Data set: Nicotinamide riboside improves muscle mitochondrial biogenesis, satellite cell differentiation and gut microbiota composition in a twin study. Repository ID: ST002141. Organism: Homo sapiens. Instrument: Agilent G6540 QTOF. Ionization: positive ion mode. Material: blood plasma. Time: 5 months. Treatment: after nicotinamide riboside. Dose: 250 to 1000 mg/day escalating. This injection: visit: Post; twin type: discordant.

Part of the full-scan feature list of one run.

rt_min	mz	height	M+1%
6.45	690.023	1.3e3	-
6.45	1092.951	1.2e3	47
6.45	1035.028	1.0e3	-
6.45	1382.033	9.2e2	-
6.45	1434.957	6.6e2	118
6.45	150.076	6.2e2	-
6.45	628.499	4.9e2	-
6.45	146.081	4.8e2	-
6.45	675.676	3.9e2	-
6.46	1383.032	1.8e3	118
6.46	344.014	1.1e3	-
6.46	1381.032	6.1e2	-
6.46	1075.982	5.8e2	89
6.46	1404.017	5.8e2	-
6.46	876.016	5.8e2	-
6.46	1034.026	4.2e2	-
6.46	1248.480	4.0e2	-
6.47	1036.029	1.8e3	-
6.47	1091.948	1.0e3	-
6.47	1090.951	8.1e2	-
6.47	729.969	6.9e2	-
6.47	1408.024	5.3e2	-
6.47	703.519	5.0e2	66
6.47	1421.999	4.8e2	-
6.47	1089.946	4.2e2	-
6.47	788.958	3.9e2	-
6.47	1048.518	3.9e2	-
6.47	1057.009	3.9e2	-
6.48	1059.008	1.2e3	-
6.48	689.018	4.7e2	-
6.48	809.931	4.6e2	-
6.48	161.065	4.4e2	-
6.48	469.391	4.3e2	-
6.48	1065.492	4.0e2	-
6.48	138.058	3.9e2	-
6.49	201.087	1.2e3	-
6.49	226.158	8.4e2	-
6.49	302.019	8.3e2	-
6.49	232.013	7.8e2	-
6.49	311.124	7.5e2	-
6.49	247.094	6.0e2	-
6.49	1074.978	5.9e2	-
6.49	600.470	5.7e2	-
6.49	516.101	5.5e2	-
6.49	125.071	4.8e2	-
6.49	180.086	4.8e2	-
6.49	90.935	4.7e2	-
6.49	234.011	4.6e2	-
6.49	876.513	3.9e2	-
6.50	712.998	7.9e2	-
6.50	786.956	7.6e2	-
6.50	370.001	5.7e2	-
6.50	208.133	5.5e2	-
6.50	165.112	4.8e2	-
6.50	372.346	4.6e2	-
6.50	468.091	4.1e2	-
6.51	367.991	1.9e3	-
6.51	487.948	1.6e3	-
6.51	716.011	9.0e2	32
6.51	787.952	8.1e2	-
6.51	712.006	6.0e2	-
6.51	488.944	4.4e2	-
6.52	714.000	2.0e3	-
6.52	1081.993	6.7e2	-
6.52	122.055	6.7e2	-
6.52	243.288	5.9e2	-
6.52	735.977	5.4e2	-
6.52	1427.993	3.8e2	-
6.53	493.066	1.2e3	-
6.53	242.220	4.7e2	-
6.54	102.054	6.0e2	-
6.55	198.085	1.9e3	-
6.55	521.105	1.8e3	-
6.55	544.092	1.5e3	-
6.55	867.113	1.4e3	-
6.55	868.121	1.2e3	-
6.55	70.065	9.1e2	-
6.55	115.086	7.6e2	-
6.55	889.093	7.1e2	-
6.55	866.110	6.7e2	-
6.55	300.201	5.3e2	-
6.55	181.133	4.3e2	-
6.56	113.071	1.8e3	-
6.56	264.120	5.1e2	-
6.56	141.066	4.7e2	-
6.57	237.231	5.2e2	-
6.58	164.092	1.5e3	-
6.58	217.118	1.4e3	-
6.58	384.347	8.9e2	-
6.58	116.071	7.1e2	-
6.58	199.131	6.6e2	-
6.58	336.321	5.1e2	-
6.59	196.060	1.6e3	-
6.59	390.980	6.1e2	-
6.59	225.131	5.5e2	-
6.59	713.001	5.0e2	-
6.59	486.959	3.9e2	-
6.59	229.197	3.9e2	-
6.60	537.534	1.1e3	35
6.60	123.055	6.5e2	-
6.60	157.061	4.8e2	-
6.60	155.081	4.5e2	-
6.60	382.992	4.5e2	-
6.60	365.106	4.1e2	-
6.60	409.369	3.9e2	-
6.61	114.055	6.2e2	-
6.61	239.081	4.1e2	-
6.61	285.296	4.0e2	-
6.62	139.123	1.0e3	-
6.62	381.986	7.9e2	-
6.62	239.146	4.9e2	-
6.62	198.159	4.8e2	-
6.62	153.111	4.2e2	-
6.63	378.322	6.1e2	-
6.63	90.935	5.0e2	-
6.64	747.961	4.6e2	-
6.64	358.371	4.3e2	-
6.65	724.981	8.8e2	61
6.65	158.153	7.5e2	-
6.65	322.286	5.0e2	-
6.65	358.366	4.9e2	-
6.65	139.049	4.5e2	-
6.65	333.298	4.0e2	-
6.66	227.175	9.6e2	-
6.66	398.978	8.7e2	-
6.66	193.143	7.6e2	-
6.66	754.620	4.1e2	-
6.67	223.989	6.9e2	-
6.67	571.459	4.2e2	-
6.67	145.076	3.9e2	-
6.68	746.962	7.9e2	-
6.68	237.233	6.2e2	-
6.68	428.336	5.8e2	-
6.68	708.504	5.2e2	39
6.69	748.962	4.1e2	-
6.69	534.950	4.0e2	-
6.70	421.999	8.7e2	-
6.70	424.973	8.6e2	-
6.70	424.000	8.0e2	-
6.70	266.224	6.0e2	-
6.70	378.325	5.0e2	-
6.70	333.303	3.9e2	-
6.71	336.322	6.1e2	-
6.71	201.090	5.3e2	-
6.71	402.979	5.0e2	-
6.71	372.348	4.3e2	-
6.71	203.064	4.1e2	-
6.72	276.196	9.4e2	-
6.72	300.201	4.7e2	-
6.73	563.090	6.3e2	-
6.73	325.201	6.1e2	-
6.73	600.468	5.5e2	-
6.73	741.000	3.8e2	-
6.74	595.046	1.3e3	44
6.74	244.191	9.4e2	-
6.74	171.076	6.6e2	-
6.74	262.140	6.5e2	-
6.74	617.027	6.1e2	-
6.74	226.157	5.4e2	-
6.74	272.234	4.7e2	-
6.75	189.087	8.8e2	-
6.75	243.288	6.4e2	-
6.75	277.200	4.7e2	-
6.75	726.983	4.3e2	-
6.76	419.998	1.8e3	-
6.76	399.992	4.2e2	-
6.77	392.288	1.1e3	-
6.77	226.180	6.7e2	-
6.77	184.145	4.6e2	-
6.78	369.384	3.8e2	-
6.79	380.337	9.1e2	-
6.79	203.102	4.2e2	-
6.80	185.056	7.7e2	-
6.81	212.143	7.1e2	-
6.81	185.129	4.1e2	-
6.82	420.999	8.4e2	-
6.82	390.978	4.6e2	-
6.82	90.935	4.0e2	-
6.83	708.509	6.8e2	-
6.83	123.055	5.2e2	-
6.84	377.326	5.5e2	-
6.84	658.512	4.2e2	-
6.84	114.065	3.9e2	-
6.86	167.013	7.2e2	-
6.87	384.348	9.0e2	-
6.87	122.054	7.8e2	-
6.87	208.136	6.7e2	-
6.87	357.251	5.7e2	-
6.87	316.321	5.1e2	-
6.87	179.128	4.7e2	-
6.88	485.993	8.7e2	47
6.88	226.158	7.2e2	-
6.88	195.185	5.6e2	-
6.88	279.159	4.1e2	-
6.89	469.966	6.3e2	-
6.89	472.971	5.9e2	-
6.89	453.397	5.3e2	-
6.89	229.199	5.0e2	-
6.89	490.948	4.9e2	-
6.89	413.266	4.0e2	-
